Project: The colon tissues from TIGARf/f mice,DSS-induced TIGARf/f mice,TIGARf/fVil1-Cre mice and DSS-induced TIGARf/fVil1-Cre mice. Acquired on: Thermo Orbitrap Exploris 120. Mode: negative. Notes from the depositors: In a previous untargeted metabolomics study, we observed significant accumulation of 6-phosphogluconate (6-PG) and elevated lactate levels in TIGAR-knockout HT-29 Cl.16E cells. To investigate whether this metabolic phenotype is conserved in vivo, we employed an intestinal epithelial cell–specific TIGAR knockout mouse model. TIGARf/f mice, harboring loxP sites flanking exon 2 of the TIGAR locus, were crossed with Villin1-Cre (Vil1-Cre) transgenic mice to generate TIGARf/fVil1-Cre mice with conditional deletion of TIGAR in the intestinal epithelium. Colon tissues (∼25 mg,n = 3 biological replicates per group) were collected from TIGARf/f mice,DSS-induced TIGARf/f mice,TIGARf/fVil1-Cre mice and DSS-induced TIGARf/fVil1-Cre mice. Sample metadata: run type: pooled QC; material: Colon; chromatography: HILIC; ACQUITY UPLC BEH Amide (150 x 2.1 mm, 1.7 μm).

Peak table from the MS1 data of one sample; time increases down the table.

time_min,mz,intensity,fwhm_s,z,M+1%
1.21,115.0401,6.0e5,3,-,-
1.21,295.1892,5.0e5,3,1,19
1.21,519.3689,3.8e5,2,1,44
1.21,429.1917,2.9e5,2,-,-
1.21,454.2921,2.1e5,2,-,-
1.21,299.0265,1.7e5,2,-,-
1.22,305.1735,6.5e5,1,1,20
1.22,298.0358,4.2e5,2,-,-
1.22,331.1892,4.2e5,1,-,-
1.22,379.2460,4.2e5,3,-,-
1.22,369.2755,2.7e5,2,-,-
1.22,285.0994,2.6e5,2,-,-
1.22,439.3176,2.2e5,13,1,31
1.22,735.3044,2.1e5,1,-,-
1.22,239.0324,2.0e5,1,-,-
1.22,217.0169,1.7e5,2,-,-
1.23,275.1687,1.6e5,4,-,-
1.23,201.0669,8.0e5,2,1,16
1.23,481.2986,1.7e5,2,-,-
1.24,363.1759,6.4e5,1,1,13
1.24,284.1480,3.7e5,1,-,-
1.24,264.1581,2.6e5,1,-,-
1.24,297.1471,2.5e5,1,-,-
1.24,355.3212,1.7e5,2,-,-
1.24,317.9900,1.6e5,1,-,-
1.24,375.1318,1.4e5,1,-,-
1.24,283.2279,2.4e5,3,-,-
1.24,247.1704,2.2e5,2,-,-
1.24,341.1790,2.1e5,3,-,-
1.24,357.1590,2.0e5,1,-,-
1.24,527.1827,1.8e5,1,-,-
1.24,94.9654,1.7e5,4,-,-
1.25,445.1864,7.0e5,3,1,27
1.25,491.3375,4.4e5,2,1,33
1.25,495.3806,4.1e5,15,-,-
1.25,341.3056,3.2e5,2,1,25
1.25,483.3140,3.0e5,2,-,-
1.25,276.0514,2.1e5,3,-,-
1.25,84.9512,5.5e5,2,-,-
1.25,317.1904,4.0e5,1,-,-
1.25,149.0608,3.8e5,5,-,-
1.25,519.3691,3.6e5,1,1,34
1.25,290.1797,2.3e5,1,-,-
1.25,229.9298,1.5e5,10,-,-
1.26,197.1547,1.0e6,2,1,14
1.26,347.2586,1.0e6,2,1,21
1.26,345.2041,8.7e5,1,1,23
1.26,405.2258,5.4e5,1,-,-
1.26,160.0406,4.7e5,3,-,-
1.26,223.0201,4.7e5,9,-,-
1.26,387.0257,3.8e5,8,-,-
1.26,279.1578,2.2e5,1,-,-
1.26,305.2122,9.5e5,1,1,22
1.26,315.2542,4.6e5,2,1,23
1.26,351.2148,4.6e5,2,1,16
1.26,217.8782,3.0e5,11,-,-
1.26,408.2006,2.6e5,1,-,-
1.26,427.2073,2.4e5,1,-,-
1.26,312.1719,1.9e5,12,-,-
1.26,397.2566,1.6e5,2,-,-
1.27,211.1704,3.3e5,4,-,-
1.27,396.2668,3.0e5,2,-,-
1.27,361.1998,1.7e5,1,-,-
1.27,267.1578,7.4e5,1,1,16
1.27,207.0121,4.2e5,1,-,-
1.27,299.1323,2.1e5,2,-,-
1.27,533.3848,1.9e5,2,1,39
1.27,381.1655,1.1e6,1,1,18
1.27,299.1628,1.0e6,1,1,16
1.27,362.1581,4.3e5,1,1,24
1.27,315.1369,4.2e5,1,-,-
1.27,397.1394,3.2e5,1,-,-
1.27,180.0305,3.1e5,3,-,-
1.27,340.2019,3.0e5,13,-,-
1.27,463.1689,1.9e5,1,-,-
1.27,217.0617,1.8e5,3,-,-
1.27,523.1904,1.6e5,1,-,-
1.28,178.9954,8.7e5,2,-,-
1.28,225.1108,6.4e5,2,-,-
1.28,151.9845,5.0e5,2,-,-
1.28,225.9267,3.9e5,10,-,-
1.28,325.2750,1.5e5,3,-,-
1.28,435.3590,1.5e5,11,-,-
1.29,223.1704,4.3e5,2,-,-
1.29,313.2749,7.8e5,2,1,19
1.29,305.0231,5.9e5,9,-,-
1.29,323.2593,5.6e5,2,1,21
1.29,362.1715,4.2e5,2,-,-
1.29,267.1238,2.4e5,4,-,-
1.30,167.0202,6.2e5,2,-,-
1.30,231.9435,3.8e5,11,-,-
1.30,227.0938,3.1e5,4,-,-
1.30,308.1901,2.7e5,1,-,-
1.30,335.2207,2.2e5,2,-,-
1.30,301.2173,2.0e5,2,-,-
1.30,253.2173,1.1e6,2,1,15
1.30,321.2437,8.7e5,3,1,23
1.30,149.0096,3.0e5,2,-,-
1.30,335.1463,2.7e5,2,-,-
1.30,248.0678,2.0e5,2,-,-
1.30,417.1481,2.0e5,1,-,-
1.30,401.8983,1.9e5,9,-,-
1.30,256.1169,1.8e5,1,-,-
1.30,403.2471,1.6e5,3,-,-
1.31,143.9915,7.0e5,10,-,-
1.31,198.9042,6.1e5,11,-,-
1.31,289.1592,6.1e5,1,-,-
1.31,262.1483,6.0e5,1,-,-
1.31,381.2619,3.7e5,3,1,21
1.31,261.0882,1.4e5,2,-,-
1.31,244.8971,8.3e5,11,1,23
1.31,345.2431,3.7e5,2,1,27
1.31,178.0510,2.9e5,8,-,-
1.31,275.0674,2.0e5,3,-,-
1.31,275.2017,1.9e5,1,-,-
1.31,190.8592,1.9e5,10,-,-
1.31,124.9914,1.5e5,1,-,-
1.31,167.0462,1.5e5,1,-,-
1.32,159.0564,1.0e6,1,1,12
1.32,189.0669,8.1e5,1,-,-
1.32,472.3467,6.9e5,1,1,28
1.32,307.2279,4.0e5,2,-,-
1.32,369.2255,3.8e5,2,-,-
1.32,151.0513,2.3e5,1,-,-
1.32,224.1656,2.0e5,1,-,-
1.32,629.5146,2.0e5,1,1,47
1.32,352.2160,1.9e5,2,-,-
1.32,287.2228,6.1e5,2,1,23
1.32,247.8922,4.0e5,12,-,-
1.32,171.8853,3.6e5,11,-,-
1.32,96.1673,3.2e5,1,-,-
1.32,458.3308,1.8e5,1,-,-
1.32,471.3338,1.8e5,2,-,-
1.33,401.2307,1.1e6,2,1,23
1.33,343.2273,8.9e5,2,1,25
1.33,377.2305,6.1e5,2,-,-
1.33,446.3309,4.9e5,1,-,-
1.33,733.4822,2.6e5,1,-,-
1.33,404.2050,2.4e5,2,-,-
1.33,436.2527,1.9e5,3,-,-
1.33,483.2344,1.9e5,2,-,-
1.33,380.2050,1.6e5,1,-,-
1.33,248.1326,1.2e6,1,1,11
1.33,196.0252,9.0e5,2,-,-
1.33,275.1435,8.9e5,1,-,-
1.33,444.3151,7.6e5,2,1,29
1.33,466.2994,3.4e5,1,-,-
1.33,273.1860,2.7e5,1,-,-
1.33,343.0329,1.5e5,1,-,-
1.34,183.1390,5.3e5,2,-,-
1.34,216.8804,5.2e5,10,-,-
1.34,199.0071,3.8e5,1,-,-
1.34,709.4813,3.3e5,2,1,43
1.34,218.8765,3.0e5,11,-,-
1.34,495.2785,2.8e5,1,-,-
1.34,285.2435,9.5e5,3,1,23
1.34,418.2993,8.3e5,1,1,28
1.34,321.1298,3.8e5,2,-,-
1.34,241.1446,3.6e5,3,-,-
1.34,438.2681,2.8e5,1,-,-
1.34,333.0855,2.7e5,1,-,-
1.34,315.1125,2.7e5,1,-,-
1.34,242.1011,2.6e5,1,-,-
1.34,403.1323,2.5e5,1,-,-
1.34,432.2513,2.4e5,1,-,-
1.34,255.1004,1.9e5,1,-,-
1.34,334.0834,1.7e5,1,-,-
1.34,457.2746,1.6e5,1,-,-
1.35,85.0043,1.2e6,2,-,-
1.35,298.2469,4.9e5,5,-,-
1.35,416.2838,4.3e5,1,-,-
1.35,787.5384,1.5e5,1,-,-
1.35,785.5241,1.5e5,1,-,-
1.35,315.1967,5.9e5,1,1,18
1.35,950.4723,3.6e5,3,1,71
1.35,234.0407,3.5e5,3,-,-
1.35,234.1170,3.4e5,1,-,-
1.35,414.2688,3.0e5,1,-,-
1.35,1029.5082,2.3e5,3,1,64
1.35,165.0305,1.7e5,5,-,-
1.36,96.2793,1.1e6,2,-,-
1.36,412.2526,8.6e5,1,-,-
1.36,432.2211,8.4e5,1,-,-
1.36,235.1703,7.3e5,1,-,-
1.36,923.5063,6.3e5,3,1,63
1.36,267.1238,5.2e5,2,-,-
1.36,685.3621,5.1e5,1,1,45
1.36,169.1234,4.1e5,3,-,-
1.36,160.0406,3.9e5,3,-,-
1.36,96.3916,3.7e5,2,-,-
1.36,963.4789,2.6e5,2,1,48
1.36,252.1242,2.3e5,1,-,-
1.36,96.5032,2.2e5,2,-,-
1.36,761.5256,2.0e5,4,-,-
1.36,685.4807,2.0e5,1,-,-
1.36,472.2710,1.8e5,1,-,-
1.36,96.6156,1.7e5,2,-,-
1.36,224.0564,1.7e5,15,-,-
1.36,161.9136,1.5e5,5,-,-
1.36,254.1398,1.5e5,5,-,-
